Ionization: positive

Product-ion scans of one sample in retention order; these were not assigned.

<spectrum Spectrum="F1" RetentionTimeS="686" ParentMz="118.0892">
<mz>83.9285 88.0419 96.0097 96.1222 102.9652 103.0506 105.0361 106.0149 108.0229 118.0871</mz>
<RelativeIntensity>5 4 7 9 6 6 14 7 6 100</RelativeIntensity>
</spectrum>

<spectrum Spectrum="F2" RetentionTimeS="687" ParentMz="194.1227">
<mz>79.0533 91.9502 92.9047 93.0583 103.0548 105.0697 107.0517 118.0495 119.0540 119.9498 120.0588 125.0008 133.0532 133.0640 134.0699 135.0432 135.0531 135.0643 135.9666 144.9423 146.9841 194.1188</mz>
<RelativeIntensity>14 11 7 7 9 31 19 7 10 7 8 11 13 24 16 100 18 13 7 7 7 56</RelativeIntensity>
</spectrum>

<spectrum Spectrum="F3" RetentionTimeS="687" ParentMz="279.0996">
<mz>90.9482 121.0286 131.9759 135.9452 136.9527 148.9950 149.0228 171.0336 176.9862 177.0098 177.9753 177.9894 178.9970 183.0323 183.0452 201.0455 203.0067 219.0595 219.0751 220.0583 236.0312 273.8928</mz>
<RelativeIntensity>17 23 15 15 15 20 100 12 47 12 20 25 11 12 15 36 18 50 18 17 15 13</RelativeIntensity>
</spectrum>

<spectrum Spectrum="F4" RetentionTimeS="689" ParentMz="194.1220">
<mz>84.1193 105.0697 105.0863 107.0465 108.0540 131.9413 134.0740 135.0450 135.0583 135.1379 135.9476 136.0512 136.9484 137.1366 138.0254 138.0621 148.0812 153.0532 153.9579 169.9471 171.9768 175.1025</mz>
<RelativeIntensity>8 41 14 19 15 10 9 100 37 10 14 11 8 8 9 19 9 10 7 19 11 10</RelativeIntensity>
</spectrum>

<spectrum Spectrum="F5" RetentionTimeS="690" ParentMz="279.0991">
<mz>131.9791 149.0119 149.0248 150.0254 153.9607 159.9702 173.0505 174.0531 176.9886 177.9859 179.9753 183.0364 194.9949 195.9829 196.0138 197.0138 199.9966 201.0415 201.0662 219.0548 238.0345 238.0489</mz>
<RelativeIntensity>18 27 84 48 56 18 45 32 68 42 19 32 21 26 33 29 20 21 36 100 23 36</RelativeIntensity>
</spectrum>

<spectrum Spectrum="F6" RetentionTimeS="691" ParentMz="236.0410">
<mz>125.0025 134.0953 143.0210 153.0001 153.9465 153.9552 163.0186 174.9972 175.0742 176.9812 177.9785 192.9843 194.9951 195.0441 200.0096 201.9824 207.0966 211.9403 215.0292 221.0509 224.9668 231.9171</mz>
<RelativeIntensity>90 28 28 24 44 41 23 23 24 56 26 27 100 30 27 24 28 28 25 32 28 25</RelativeIntensity>
</spectrum>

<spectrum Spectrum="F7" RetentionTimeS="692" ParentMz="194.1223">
<mz>90.0599 94.8999 105.0682 105.0753 107.0506 119.0679 121.0539 133.0624 134.0664 135.0440 136.0479 138.0415 138.0722 140.9506 151.9397 162.0566 166.0286 167.0480 176.0762 188.9670</mz>
<RelativeIntensity>5 4 15 11 46 5 4 26 15 100 11 5 10 4 4 7 6 7 5 6</RelativeIntensity>
</spectrum>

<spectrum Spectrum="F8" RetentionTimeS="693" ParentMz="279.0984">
<mz>80.0271 95.0536 136.9526 148.9935 149.0241 160.0399 162.9668 176.9839 178.9953 183.0359 183.0524 184.0469 194.9947 195.0071 199.9980 201.0445 205.0089 215.9057 219.0563 219.0820 252.9262 279.0960</mz>
<RelativeIntensity>6 5 14 7 38 6 9 24 16 8 6 8 9 7 7 7 9 7 48 5 8 100</RelativeIntensity>
</spectrum>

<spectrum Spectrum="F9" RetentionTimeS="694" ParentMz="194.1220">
<mz>83.9299 107.0502 118.0395 119.0478 121.1010 133.0647 133.9323 135.0439 135.0792 136.0497 138.0523 148.9804 151.9907 164.9868 167.0757 168.9508 169.9711 169.9831 177.0892 185.9594 189.9996 190.9651</mz>
<RelativeIntensity>5 13 5 13 6 18 6 100 7 10 6 6 5 5 5 6 6 6 6 5 6 7</RelativeIntensity>
</spectrum>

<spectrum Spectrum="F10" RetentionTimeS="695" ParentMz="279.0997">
<mz>95.0506 114.0865 136.9520 149.0237 149.0354 153.9446 153.9588 173.0477 176.9838 177.9816 179.0076 195.0001 195.9945 196.0039 202.9996 205.0156 219.0590 220.0604 224.9393 236.0347 237.0389 255.9160</mz>
<RelativeIntensity>13 7 12 100 36 8 12 32 36 10 14 8 10 8 14 8 58 15 9 8 9 8</RelativeIntensity>
</spectrum>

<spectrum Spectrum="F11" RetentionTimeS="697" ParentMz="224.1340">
<mz>79.0539 91.0542 91.0739 92.0591 93.0699 94.0718 103.0564 107.0514 119.0480 120.0571 121.0646 148.9692 150.0286 163.0399 164.9349 165.0551 165.0970 166.0591 177.0016 177.9540 178.1256 224.1306</mz>
<RelativeIntensity>14 76 10 15 50 12 19 9 23 8 66 8 8 16 14 98 8 14 10 9 8 100</RelativeIntensity>
</spectrum>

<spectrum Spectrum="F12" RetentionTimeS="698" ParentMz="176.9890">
<mz>102.9714 109.8732 116.9758 121.0269 125.0015 125.9669 132.9922 137.0039 137.0379 137.9696 147.0101 148.9767 149.0085 152.9698 153.9769 163.9973 165.9557 165.9714</mz>
<RelativeIntensity>28 8 20 23 24 22 41 11 100 17 25 20 28 18 30 25 24 11</RelativeIntensity>
</spectrum>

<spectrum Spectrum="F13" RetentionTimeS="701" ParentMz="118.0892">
<mz>97.0082 102.8627 115.9614 118.0867</mz>
<RelativeIntensity>6 2 2 100</RelativeIntensity>
</spectrum>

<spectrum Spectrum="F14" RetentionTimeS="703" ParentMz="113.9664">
<mz>75.9461 92.9490 105.0148 105.0399 107.0137 109.0228</mz>
<RelativeIntensity>26 34 30 47 100 42</RelativeIntensity>
</spectrum>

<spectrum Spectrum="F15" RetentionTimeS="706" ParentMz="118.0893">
<mz>70.0128 81.9101 88.9347 99.9492 118.0858</mz>
<RelativeIntensity>2 4 9 6 100</RelativeIntensity>
</spectrum>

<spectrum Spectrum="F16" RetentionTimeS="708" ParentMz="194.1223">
<mz>76.9366 80.0517 90.0483 98.9752 103.0568 105.0680 107.0521 107.0625 108.0500 118.9410 120.9545 132.9844 133.0632 134.0847 135.0430 135.0667 136.0460 136.1184 164.1130 165.9675 167.9733 176.0742</mz>
<RelativeIntensity>7 8 6 6 7 48 50 9 7 8 7 7 18 8 100 7 38 7 7 10 7 9</RelativeIntensity>
</spectrum>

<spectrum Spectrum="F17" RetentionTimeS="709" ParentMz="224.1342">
<mz>91.0536 92.0536 93.0696 94.0742 116.9706 118.0354 119.0477 121.0646 155.0209 163.0419 165.0541 166.0627 169.0331 171.0155 171.0343 177.9520 194.9934 195.0939 196.9743 209.0144 216.9677 224.1302</mz>
<RelativeIntensity>41 14 65 15 9 10 14 37 10 14 100 10 36 9 9 10 8 13 16 11 10 84</RelativeIntensity>
</spectrum>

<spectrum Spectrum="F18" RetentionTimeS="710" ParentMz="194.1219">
<mz>89.0430 92.8988 103.1097 105.0702 105.0807 106.0737 107.0495 108.0532 115.9383 117.0288 122.0361 125.0135 131.9677 132.1014 133.0651 135.0435 136.0488 138.0721 151.9737 152.9414 152.9963 178.0521</mz>
<RelativeIntensity>7 7 6 38 7 13 85 8 7 7 7 7 6 6 26 100 6 6 6 6 6 9</RelativeIntensity>
</spectrum>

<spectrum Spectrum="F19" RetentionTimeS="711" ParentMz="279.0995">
<mz>95.0581 105.0823 125.9634 132.9964 140.0669 149.0244 150.9688 153.0721 154.9548 171.0365 172.0089 173.0532 176.9848 177.9981 178.9858 190.9980 201.0523 205.0168 219.0554 220.9553 221.0658 235.9042</mz>
<RelativeIntensity>8 9 9 12 9 50 13 8 8 13 8 28 73 13 13 13 23 14 100 8 9 9</RelativeIntensity>
</spectrum>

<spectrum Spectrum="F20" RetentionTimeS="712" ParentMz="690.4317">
<mz>168.0595 183.0833 201.0934 201.1207 202.0954 202.1121 203.0942 628.4080 629.4231 646.4336 648.4193</mz>
<RelativeIntensity>4 29 100 8 16 7 4 10 4 9 4</RelativeIntensity>
</spectrum>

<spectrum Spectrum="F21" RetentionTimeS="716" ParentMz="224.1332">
<mz>81.0327 89.0387 91.0544 93.0691 95.0504 103.0522 107.0498 108.0436 120.0672 121.0641 121.0892 122.0344 135.0418 140.0706 157.0177 165.0543 166.0586 169.0384 171.0065 174.0204 187.9751 194.1216</mz>
<RelativeIntensity>8 14 100 47 23 19 7 6 7 48 10 7 6 7 7 74 11 6 7 7 7 7</RelativeIntensity>
</spectrum>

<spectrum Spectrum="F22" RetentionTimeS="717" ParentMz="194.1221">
<mz>79.0577 89.0380 91.0537 104.0648 105.0698 106.0795 107.0499 108.0484 119.9297 120.9612 122.0361 126.0752 131.9659 133.0643 134.0701 135.0461 136.0470 136.9609 138.0631 138.0739 177.0933 194.1209</mz>
<RelativeIntensity>10 14 16 9 18 8 37 8 7 8 7 8 8 19 14 100 8 7 9 8 7 36</RelativeIntensity>
</spectrum>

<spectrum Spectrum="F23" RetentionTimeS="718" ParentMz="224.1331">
<mz>91.0539 91.0647 93.0703 94.0720 102.0451 103.0755 117.9796 119.0503 121.0647 121.0808 122.0716 131.9747 132.9826 135.0436 147.1271 155.0215 165.0547 178.1277 196.1081 196.9730 200.9686 207.9765</mz>
<RelativeIntensity>33 9 52 12 9 5 6 19 52 6 12 5 5 6 6 5 100 6 6 5 12 6</RelativeIntensity>
</spectrum>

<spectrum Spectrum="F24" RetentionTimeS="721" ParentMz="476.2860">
<mz>93.0671 184.0604 197.8828 238.9116 242.9581 243.2039 255.1183 259.0873 265.9402 282.0415 284.8456 286.9888 321.0144 321.1817 335.2598 367.0785 375.0431 386.1104 390.7385 437.4243 451.2185 476.2837</mz>
<RelativeIntensity>15 27 15 15 18 18 16 14 14 15 15 15 15 15 100 14 16 15 16 15 15 15</RelativeIntensity>
</spectrum>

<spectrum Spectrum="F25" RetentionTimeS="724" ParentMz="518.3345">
<mz>98.9841 107.9673 135.1236 155.0217 173.1321 184.0800 199.0344 260.0528 266.9097 335.2579 335.2779 336.2668 378.6835 378.8951 386.0472 415.2237 416.2672 428.8763 440.9547 446.8199 446.8393 499.3066</mz>
<RelativeIntensity>20 12 12 27 19 22 11 18 24 100 14 13 12 11 11 15 12 11 15 18 11 12</RelativeIntensity>
</spectrum>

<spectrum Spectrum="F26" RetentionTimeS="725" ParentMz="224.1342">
<mz>77.0400 90.0439 91.0549 93.0707 105.0352 107.0467 118.0461 119.0478 121.0644 131.9712 142.9990 148.9625 155.9740 157.9764 164.0463 165.0540 166.0571 180.0184 184.9837 203.9824 216.9099 224.1303</mz>
<RelativeIntensity>6 6 55 64 6 6 6 7 27 6 6 9 7 6 6 100 10 6 6 6 7 76</RelativeIntensity>
</spectrum>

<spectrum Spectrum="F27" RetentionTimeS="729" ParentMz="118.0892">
<mz>90.9468 104.9380 105.0446 105.0995 113.9704 118.0855</mz>
<RelativeIntensity>6 7 5 5 7 100</RelativeIntensity>
</spectrum>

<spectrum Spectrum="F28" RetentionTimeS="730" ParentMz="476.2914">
<mz>91.0578 107.0894 147.1178 149.9817 173.1552 184.0708 215.8853 226.8916 246.0415 294.8636 304.2624 335.2560 340.8709 354.3099 361.1516 375.8618 375.9204 395.8636 396.8231 397.9088 417.8116 442.7509</mz>
<RelativeIntensity>23 24 23 28 23 24 25 45 28 25 73 100 27 27 25 24 24 40 35 26 25 37</RelativeIntensity>
</spectrum>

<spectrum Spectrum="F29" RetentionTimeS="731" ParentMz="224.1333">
<mz>79.0544 91.0535 93.0696 101.9502 103.0615 104.0523 114.9613 115.0467 118.0361 119.0494 121.0666 122.0682 132.9636 143.1162 150.0436 163.0761 163.0948 165.0551 167.0816 184.9566 200.9763 217.9573</mz>
<RelativeIntensity>23 42 78 8 13 7 7 7 8 10 31 18 11 8 7 11 7 100 7 7 8 8</RelativeIntensity>
</spectrum>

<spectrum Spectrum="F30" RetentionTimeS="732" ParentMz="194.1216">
<mz>103.0506 105.0697 106.0695 107.0501 120.9596 133.0628 135.0442 136.0416 144.0554 146.0410 149.9630 154.0851 166.9748 167.1331 176.0701 181.9915 194.1205</mz>
<RelativeIntensity>11 25 8 45 5 22 100 5 4 5 7 6 4 7 4 5 52</RelativeIntensity>
</spectrum>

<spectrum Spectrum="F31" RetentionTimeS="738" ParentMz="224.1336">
<mz>77.0398 91.0554 91.0717 93.0701 93.0804 93.0878 95.0498 101.9387 105.0462 116.9725 117.9813 119.0489 121.0663 161.9687 163.0420 165.0541 166.0585 179.1240 181.0159 200.9742 222.1287 224.1308</mz>
<RelativeIntensity>31 82 13 62 8 9 15 12 15 14 8 29 58 10 9 100 22 9 9 9 9 66</RelativeIntensity>
</spectrum>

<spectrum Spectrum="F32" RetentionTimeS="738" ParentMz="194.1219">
<mz>80.0545 91.9026 95.0431 105.0336 105.0719 107.0482 117.9347 120.9831 121.0791 123.9682 133.0656 135.0444 136.0490 144.9921 149.9592 165.0360 167.9793 169.9521 182.9799 189.9637 190.9587 192.1346</mz>
<RelativeIntensity>7 6 6 6 29 53 6 6 5 6 6 100 17 5 6 5 11 10 7 6 6 5</RelativeIntensity>
</spectrum>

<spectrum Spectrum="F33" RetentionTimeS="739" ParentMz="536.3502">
<mz>86.0972 104.1094 184.0729 185.1315 215.8988 244.9043 351.2504 424.2918 431.2132 431.2448 514.5925 516.3017 518.2242 518.3276 518.3512 518.5541 519.3254 519.3497 519.3582 522.2431 534.3106 534.3264</mz>
<RelativeIntensity>17 39 76 5 6 5 16 6 9 9 5 7 5 100 8 5 28 9 6 5 15 9</RelativeIntensity>
</spectrum>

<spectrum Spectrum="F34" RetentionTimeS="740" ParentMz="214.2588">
<mz>83.9313 92.9033 103.9055 106.9770 119.9615 122.0006 126.0735 132.0732 145.9929 146.9619 172.9699 185.9948 188.9270 192.9864 194.1280 197.0933 212.1253 214.2582</mz>
<RelativeIntensity>21 18 6 11 21 14 17 21 10 14 26 15 14 17 16 18 10 100</RelativeIntensity>
</spectrum>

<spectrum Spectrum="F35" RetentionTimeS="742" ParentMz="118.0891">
<mz>90.9016 118.0864</mz>
<RelativeIntensity>3 100</RelativeIntensity>
</spectrum>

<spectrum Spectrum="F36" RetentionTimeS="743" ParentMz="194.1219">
<mz>77.0373 90.0497 103.0568 105.0705 107.0489 107.0625 118.0428 127.9401 133.0647 133.0749 135.0431 135.0603 135.0791 136.0430 139.0668 140.0343 140.9506 155.9339 171.9527 176.9690 179.0585 192.1537</mz>
<RelativeIntensity>7 7 7 29 24 8 8 7 33 14 100 14 8 17 7 7 7 7 7 7 8 8</RelativeIntensity>
</spectrum>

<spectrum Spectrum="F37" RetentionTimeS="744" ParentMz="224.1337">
<mz>91.0520 91.0584 92.0615 92.0700 93.0703 95.0521 102.0461 105.0415 117.9813 119.0499 120.0487 121.0640 148.9729 149.0222 149.0462 150.0286 163.0420 164.0385 165.0537 165.0738 167.0336 189.0386</mz>
<RelativeIntensity>42 16 12 8 87 8 9 8 23 20 8 25 9 98 18 8 8 9 100 12 23 8</RelativeIntensity>
</spectrum>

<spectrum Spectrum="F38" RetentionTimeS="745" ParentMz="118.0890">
<mz>76.0449 110.1478 118.0851</mz>
<RelativeIntensity>3 18 100</RelativeIntensity>
</spectrum>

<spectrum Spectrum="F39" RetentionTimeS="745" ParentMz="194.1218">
<mz>80.8674 89.0371 89.0632 91.0592 95.0461 103.0537 105.0242 105.0682 107.0512 108.0516 109.0516 122.0344 133.0663 134.9048 135.0444 140.9579 148.0737 173.0182 188.9221 190.9820 192.1419 194.1199</mz>
<RelativeIntensity>7 14 9 7 8 13 7 22 84 7 8 7 20 7 100 8 7 8 13 7 13 26</RelativeIntensity>
</spectrum>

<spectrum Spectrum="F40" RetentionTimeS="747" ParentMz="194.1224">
<mz>91.0549 105.0673 105.0726 106.0764 107.0484 108.0707 109.0628 118.9543 120.0806 123.9613 133.0391 133.0666 135.0459 136.9520 138.0657 143.0722 148.9897 149.9742 150.9902 163.9522 188.9607 192.1398</mz>
<RelativeIntensity>6 32 23 7 58 6 6 6 6 7 8 24 100 6 9 7 6 6 6 10 6 8</RelativeIntensity>
</spectrum>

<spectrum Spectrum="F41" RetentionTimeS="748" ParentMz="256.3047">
<mz>89.0603 102.9683 132.9939 144.1725 146.9566 152.0718 157.9937 158.9734 163.1534 164.9789 167.9990 168.1280 180.1930 208.8871 228.9304 236.9305 239.1506 247.9176 249.0035 251.9058 254.2339 256.3069</mz>
<RelativeIntensity>10 12 19 27 13 13 11 20 14 10 10 12 13 11 17 10 19 10 12 19 12 100</RelativeIntensity>
</spectrum>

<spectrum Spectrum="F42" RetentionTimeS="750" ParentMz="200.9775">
<mz>84.9596 88.9751 102.9496 102.9651 123.9681 126.0528 129.0681 138.9910 148.9879 149.9823 150.9919 154.9872 155.9699 158.9727 159.9561 159.9681 162.9931 172.1374 180.0205 181.0159 188.9733 197.9905</mz>
<RelativeIntensity>73 29 23 32 27 28 25 30 34 100 49 30 43 40 44 61 27 29 30 29 30 28</RelativeIntensity>
</spectrum>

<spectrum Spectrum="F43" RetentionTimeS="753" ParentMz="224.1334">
<mz>84.9370 91.0531 93.0688 93.0789 93.1247 103.0567 119.0487 121.0656 131.9730 132.9607 133.0779 140.9924 143.9580 147.0454 158.0071 165.0550 165.0806 187.9562 191.0730 192.9992 200.9959 224.1305</mz>
<RelativeIntensity>5 43 31 5 7 16 9 38 6 8 5 6 6 6 5 100 9 5 5 5 5 50</RelativeIntensity>
</spectrum>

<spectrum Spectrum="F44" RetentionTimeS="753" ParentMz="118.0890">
<mz>71.9278 74.9555 80.0202 97.0233 106.0370 113.9590 118.0870</mz>
<RelativeIntensity>4 6 2 7 8 4 100</RelativeIntensity>
</spectrum>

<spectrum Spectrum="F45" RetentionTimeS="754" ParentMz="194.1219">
<mz>79.0582 89.0406 91.0490 96.0547 103.9726 105.0691 105.9550 106.0653 106.0748 107.0498 107.0767 117.0039 122.0412 133.0648 134.0668 135.0443 135.0934 136.0459 165.9734 166.0207 167.9713 192.1390</mz>
<RelativeIntensity>9 8 6 6 5 16 6 6 5 43 6 5 6 16 16 100 5 19 6 6 6 26</RelativeIntensity>
</spectrum>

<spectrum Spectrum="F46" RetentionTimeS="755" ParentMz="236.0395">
<mz>117.9929 123.9664 134.9706 135.9684 138.0334 139.0181 143.0246 168.9966 175.0377 176.9853 178.0112 179.0700 189.0807 189.9574 191.9988 197.0095 201.0132 209.0574 211.9180 213.9441 225.8793 234.2214</mz>
<RelativeIntensity>30 21 24 27 49 25 25 24 22 100 45 41 29 23 21 21 26 21 27 21 24 27</RelativeIntensity>
</spectrum>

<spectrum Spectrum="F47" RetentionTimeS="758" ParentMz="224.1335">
<mz>77.0373 79.0543 80.0542 91.0541 93.0695 101.9409 103.0560 109.0660 119.0490 120.0561 121.0641 121.0781 122.0682 122.0801 132.9649 163.0498 165.0542 165.0851 166.0580 171.9804 176.1087 177.9567</mz>
<RelativeIntensity>8 13 11 64 41 9 12 7 16 13 41 11 8 7 7 7 100 9 24 9 7 13</RelativeIntensity>
</spectrum>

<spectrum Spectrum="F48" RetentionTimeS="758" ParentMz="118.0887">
<mz>72.9349 88.9333 111.0171 118.0860</mz>
<RelativeIntensity>9 7 4 100</RelativeIntensity>
</spectrum>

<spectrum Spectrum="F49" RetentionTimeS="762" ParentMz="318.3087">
<mz>86.0623 121.0353 129.0524 151.9963 159.0325 166.0760 186.9250 192.9120 214.9439 219.0049 225.9079 226.8983 247.9827 254.8884 260.9658 276.9283 282.2776 283.2871 287.9205 296.9491 300.2888 318.3055</mz>
<RelativeIntensity>32 18 17 23 17 17 16 16 18 18 27 63 17 27 17 17 100 18 18 16 25 32</RelativeIntensity>
</spectrum>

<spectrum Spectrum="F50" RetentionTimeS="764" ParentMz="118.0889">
<mz>94.9417 103.0568 104.0195 105.0371 118.0858</mz>
<RelativeIntensity>6 6 6 12 100</RelativeIntensity>
</spectrum>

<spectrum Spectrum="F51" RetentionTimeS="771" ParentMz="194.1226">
<mz>79.0536 89.0401 89.0546 90.0512 103.0544 105.0703 107.0492 109.0980 114.9843 118.0428 133.0646 134.0669 135.0428 138.0656 138.9567 139.0361 140.9342 165.0340 167.9693 171.9808 185.0357 194.1188</mz>
<RelativeIntensity>6 14 8 6 15 23 71 6 6 5 13 7 100 18 6 7 6 6 6 6 5 54</RelativeIntensity>
</spectrum>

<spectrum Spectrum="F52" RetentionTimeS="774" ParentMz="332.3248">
<mz>108.0834 196.9423 210.9442 218.8864 250.9521 251.9506 251.9549 252.8790 276.8620 276.8733 279.2692 284.2967 284.8887 286.8888 286.9058 288.8902 292.9451 296.2968 297.2916 310.8465 314.3053 314.3786</mz>
<RelativeIntensity>13 12 19 17 18 25 19 10 21 16 14 21 24 30 18 17 10 100 16 12 76 10</RelativeIntensity>
</spectrum>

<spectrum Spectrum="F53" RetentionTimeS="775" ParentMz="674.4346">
<mz>118.0884 143.0301 183.0833 184.0910 201.0943 202.1014 203.1082 246.0932 247.0981 251.1758 538.3829 576.3965 576.4044 577.3992 594.4175 595.4064 612.4189 613.4414 630.4381 638.3967 638.4208 639.4125</mz>
<RelativeIntensity>21 18 21 32 69 100 11 91 10 11 16 27 29 11 38 23 30 10 27 39 15 20</RelativeIntensity>
</spectrum>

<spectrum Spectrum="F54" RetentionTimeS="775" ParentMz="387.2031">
<mz>94.0265 135.0275 147.0788 168.0328 175.0154 185.0065 185.1044 189.0070 204.9345 221.0031 250.0989 258.0030 274.9473 304.0262 307.1438 315.0552 321.2338 329.8345 331.1322 332.1866 332.9063 377.2371</mz>
<RelativeIntensity>26 20 38 21 61 38 20 22 20 25 22 29 20 20 22 22 21 27 100 31 24 23</RelativeIntensity>
</spectrum>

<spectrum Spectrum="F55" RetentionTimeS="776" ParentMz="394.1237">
<mz>121.1145 147.1188 157.1021 178.0051 181.0956 210.9219 215.1405 225.8896 235.1498 236.1709 249.1629 250.0699 251.1852 270.9225 276.2700 277.2718 281.9918 349.8959 375.3120 375.3380 376.3102 391.8066</mz>
<RelativeIntensity>19 28 19 19 36 26 26 24 28 35 26 23 28 24 59 36 91 26 100 25 52 22</RelativeIntensity>
</spectrum>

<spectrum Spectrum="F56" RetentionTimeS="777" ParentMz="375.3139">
<mz>123.1276 136.9627 149.9461 151.0052 151.9850 174.1012 190.0924 208.2057 232.8762 236.9234 241.9308 271.9202 278.8728 283.9820 301.2752 304.8997 310.8458 313.0121 319.1957 330.9174 352.8395 375.3092</mz>
<RelativeIntensity>16 15 15 16 17 16 16 22 15 17 17 24 16 20 15 16 15 15 17 22 23 100</RelativeIntensity>
</spectrum>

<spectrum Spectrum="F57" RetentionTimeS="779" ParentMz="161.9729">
<mz>84.9582 92.9505 115.0565 116.0504 117.9746 118.8391 119.0779 133.9765 133.9872 134.9629 139.8333 145.0363 146.0706 146.8783 148.9598 150.9619 150.9901 157.9725</mz>
<RelativeIntensity>100 16 26 24 28 17 26 24 23 43 14 25 16 7 19 25 27 18</RelativeIntensity>
</spectrum>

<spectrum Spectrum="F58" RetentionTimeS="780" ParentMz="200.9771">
<mz>84.9525 84.9624 100.9649 102.9714 114.9813 116.9706 125.9618 128.9290 131.9962 132.9567 132.9675 133.9872 147.9917 149.9864 150.9770 151.9839 153.9654 166.9768 167.0124 172.9921 176.9894 179.9999</mz>
<RelativeIntensity>31 22 30 31 29 100 23 22 41 33 65 29 23 46 42 50 27 30 30 32 27 21</RelativeIntensity>
</spectrum>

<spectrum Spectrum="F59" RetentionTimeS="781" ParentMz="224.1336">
<mz>78.0456 79.0550 81.0340 84.9554 91.0542 92.0606 93.0694 93.0785 95.0491 102.0445 102.9698 103.0546 120.0588 121.0650 122.0699 140.9958 163.0713 165.0535 166.0641 174.9891 177.9581 194.0427</mz>
<RelativeIntensity>5 6 6 7 76 10 38 8 6 6 6 7 9 45 8 9 6 100 16 6 7 6</RelativeIntensity>
</spectrum>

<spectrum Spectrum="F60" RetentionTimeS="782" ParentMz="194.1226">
<mz>78.0348 81.0506 89.0402 91.0519 94.8954 95.0476 105.0681 106.0748 107.0495 107.9418 111.0348 133.0651 133.0850 134.0669 135.0446 136.0486 136.9520 137.0200 165.0084 165.0172 168.9508</mz>
<RelativeIntensity>4 5 10 7 4 5 8 5 55 5 6 18 4 5 100 17 6 5 10 8 4</RelativeIntensity>
</spectrum>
